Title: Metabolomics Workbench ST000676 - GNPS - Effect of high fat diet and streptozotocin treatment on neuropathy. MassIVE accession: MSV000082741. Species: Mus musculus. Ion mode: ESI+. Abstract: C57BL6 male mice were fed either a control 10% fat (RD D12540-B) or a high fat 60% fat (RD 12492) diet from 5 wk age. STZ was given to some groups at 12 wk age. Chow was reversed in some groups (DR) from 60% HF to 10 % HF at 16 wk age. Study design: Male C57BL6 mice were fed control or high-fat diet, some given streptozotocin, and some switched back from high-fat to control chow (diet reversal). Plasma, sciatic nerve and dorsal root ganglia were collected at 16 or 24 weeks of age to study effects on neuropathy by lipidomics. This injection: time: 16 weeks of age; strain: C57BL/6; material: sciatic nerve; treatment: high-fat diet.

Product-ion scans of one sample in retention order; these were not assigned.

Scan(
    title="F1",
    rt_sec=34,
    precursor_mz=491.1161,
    mz_array=np.array([474.2144,431.1169,425.1373,416.2127,415.2242,409.1623,393.1487,357.0569,357.0458,297.0285,267.0036,192.9693,171.0726,162.9534,136.9432,104.1097,94.9300]),
    intensity_array=np.array([11,3,4,4,6,100,4,4,16,4,15,7,8,16,7,9,4])
)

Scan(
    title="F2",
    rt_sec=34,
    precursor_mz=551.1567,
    mz_array=np.array([453.1688]),
    intensity_array=np.array([100])
)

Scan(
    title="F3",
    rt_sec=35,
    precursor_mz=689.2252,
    mz_array=np.array([689.2322,627.0384,463.1777,455.1648,454.1809,454.1714,454.1589,453.1704,438.1959,437.1915,425.1351,409.1690,275.1334,133.0836]),
    intensity_array=np.array([10,6,2,5,2,3,3,75,5,32,100,5,5,3])
)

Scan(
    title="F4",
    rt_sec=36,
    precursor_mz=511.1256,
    mz_array=np.array([511.1233,453.1671,437.1938,97.0766]),
    intensity_array=np.array([32,100,24,6])
)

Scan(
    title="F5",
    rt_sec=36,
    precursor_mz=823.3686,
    mz_array=np.array([823.3689,453.1662,437.1944,409.1630]),
    intensity_array=np.array([40,4,100,21])
)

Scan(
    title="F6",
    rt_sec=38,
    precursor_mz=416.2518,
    mz_array=np.array([398.2050,296.1208,282.1414,281.1385,136.0836,135.0799,133.0640,120.0886,119.0853,117.0698,107.0847,91.0549]),
    intensity_array=np.array([3,2,4,2,6,11,3,66,100,2,2,2])
)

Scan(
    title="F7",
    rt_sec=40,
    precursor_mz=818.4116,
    mz_array=np.array([818.4188,633.5821,432.2389,415.2126,404.2103,387.1857,281.1367,135.0811,119.0848]),
    intensity_array=np.array([49,3,60,100,12,30,5,2,9])
)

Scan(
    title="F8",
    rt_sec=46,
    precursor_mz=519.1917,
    mz_array=np.array([519.1981,502.2931,459.1736,453.1653,437.1941,416.2119]),
    intensity_array=np.array([22,3,14,2,100,4])
)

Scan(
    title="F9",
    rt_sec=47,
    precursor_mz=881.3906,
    mz_array=np.array([881.3883,467.1848,453.1665]),
    intensity_array=np.array([30,100,30])
)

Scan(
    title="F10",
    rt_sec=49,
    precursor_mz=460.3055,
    mz_array=np.array([443.2166,415.2126,397.2009,295.1179,281.1387,147.0641,135.0799,133.0645,129.0544,119.0854,107.0857]),
    intensity_array=np.array([6,100,3,3,17,3,24,3,2,67,3])
)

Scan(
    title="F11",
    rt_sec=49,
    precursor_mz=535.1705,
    mz_array=np.array([535.1688,475.1511,453.1672,437.1922]),
    intensity_array=np.array([33,17,100,10])
)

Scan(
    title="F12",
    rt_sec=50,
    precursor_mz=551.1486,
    mz_array=np.array([513.1876,491.1231,453.1655,137.0714,136.9396,59.0626]),
    intensity_array=np.array([3,31,100,3,2,3])
)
